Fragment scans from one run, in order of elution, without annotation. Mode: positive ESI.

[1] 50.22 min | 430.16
**TALL (>50%)** 412.164 387.335 384.000 383.082 371.215 361.089 311.311
**MEDIUM (10-50%)** 413.104 411.170 399.176 394.170 393.148 385.199 370.182 369.245 368.339 362.149 355.239 354.351 344.187 343.141 341.259 338.988 332.089 326.207 318.135 317.143 315.154 312.224 310.249 304.102 301.261 297.209 293.049 272.257 165.172

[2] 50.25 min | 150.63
**TALL (>50%)** 133.015 131.952 120.034
**MEDIUM (10-50%)** 123.004 121.078 109.033 107.052 104.131 93.131 91.011 89.055 82.959
**SHORT (<10%)** 141.028 130.055 119.117 113.978 108.093 103.078 101.986 95.115 87.054 81.096 70.021 69.039 62.912

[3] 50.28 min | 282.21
**TALL (>50%)** 237.147 195.167
**MEDIUM (10-50%)** 265.075 264.148 263.147 249.310 235.086 223.119 222.090 221.151 214.076 208.950 181.198 169.954
**SHORT (<10%)** 267.145 266.217 255.143 253.028 251.163 245.996 239.146 223.993 211.022 210.027 207.174 196.052 193.091 191.090 183.123 179.215 153.035 151.104 150.176 135.115 134.108 105.138

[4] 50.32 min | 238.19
**TALL (>50%)** 221.133 207.201 195.114 170.071 136.019
**MEDIUM (10-50%)** 220.047 219.160 205.154 193.053 192.039 191.101 181.001 179.116 176.981 167.194 163.140 153.095 151.144 135.098 132.998 124.885 123.054
**SHORT (<10%)** 211.159 209.938 194.097 180.165 178.029 175.155 164.996 155.108 149.128 146.964 139.043 137.164 134.006 110.915

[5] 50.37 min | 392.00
**TALL (>50%)** 149.032
**MEDIUM (10-50%)** 374.050 278.955 260.762 167.058
**SHORT (<10%)** 375.264 373.074 361.271 359.254 355.125 349.316 347.158 345.041 335.214 333.123 332.075 323.086 305.206 281.166 277.223 260.091 244.109

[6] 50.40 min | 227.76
**TALL (>50%)** 182.940
**MEDIUM (10-50%)** 195.038 168.950 158.960 141.018
**SHORT (<10%)** 210.128 209.092 184.004 181.127 169.953 124.988 90.906

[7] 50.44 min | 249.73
**TALL (>50%)** 231.047 203.109 191.000
**MEDIUM (10-50%)** 231.990 221.035 217.119 212.951 205.253 204.143 189.035 180.933 177.066
**SHORT (<10%)** 233.158 222.206 219.148 214.010 207.201 193.205 187.169 185.178 179.036 176.088 175.166 173.201 165.096 163.033 161.128 153.062 148.173 147.173 137.104 125.116 117.992 113.065 110.994 97.020

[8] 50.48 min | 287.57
**TALL (>50%)** 268.331
**MEDIUM (10-50%)** 269.277 255.205 240.976 219.034 150.986
**SHORT (<10%)** 271.146 270.230 259.026 250.985 243.179 229.986 229.109 228.181 227.204 224.028 215.067 214.085 213.131 209.183 199.105 197.030 189.167 183.203 176.071 175.091 172.893 171.186 169.193 166.970 142.905 126.978 124.897 123.117 111.141 106.935

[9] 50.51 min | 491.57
**TALL (>50%)** 473.308 472.551 459.514 445.307
**MEDIUM (10-50%)** 474.216 464.540 458.696 455.284 454.661 447.350 446.503 433.292 432.400 431.381 430.424 429.175 427.152 423.979 423.222 403.279 401.288 393.246 378.089 375.410 374.016 372.332 371.397 368.232 365.893 361.145 354.975 349.419 344.323 317.013 295.224
**SHORT (<10%)** 333.099

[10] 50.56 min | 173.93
**TALL (>50%)** 156.167 154.980 129.005
**MEDIUM (10-50%)** 157.205 147.095 145.072 143.990 143.042 141.088 131.141 128.097 126.920 113.100 84.975 82.984
**SHORT (<10%)** 160.097 141.995 138.158 132.169 125.070 116.122 115.041 114.131 100.984 100.083 98.982 95.100 85.990 71.105 62.956 56.951

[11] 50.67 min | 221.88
**TALL (>50%)** 162.927
**MEDIUM (10-50%)** 204.160 203.138 175.051 91.044
**SHORT (<10%)** 208.096 205.181 192.148 190.972 190.204 189.180 188.204 185.923 178.204 176.998 176.168 167.210 165.100 164.186 161.127 155.156 153.097 122.975 100.955 94.927

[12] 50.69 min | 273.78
**TALL (>50%)** 256.189 205.046
**MEDIUM (10-50%)** 255.089 245.210 243.062 241.183 229.269 228.113 227.059 216.169 215.079 214.057 195.018 148.116 88.121
**SHORT (<10%)** 265.315 230.113 217.137 210.161 206.077 196.931 185.179 175.200 169.070 162.147 161.081 159.176 155.062 153.059 143.018 136.086 112.922 110.956 106.118 102.117 90.920

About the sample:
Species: Mus musculus
MS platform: LTQ FT
Study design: Mouse embryo tissue sections at embryonic day 12.5 or 15.5 were analysed by nanoDESI mass spectrometry with data-dependent MS/MS. Different embryonic regions (spinal cord, motor pool, limb, abdomen, trunk) and solvents were sampled, covering phospholipids and small metabolites.
Preparation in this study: Tissue sections analysed by nanospray desorption electrospray ionization (nanoDESI) on LTQ FT with data-dependent acquisition; various spray solvents (methanol, acetonitrile, acetone, ethyl acetate) and m/z ranges.
Material: motor pool tissue section
Time: embryonic day 12.5
Data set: mouse embryo tissue section nanoDESI data dependent collection
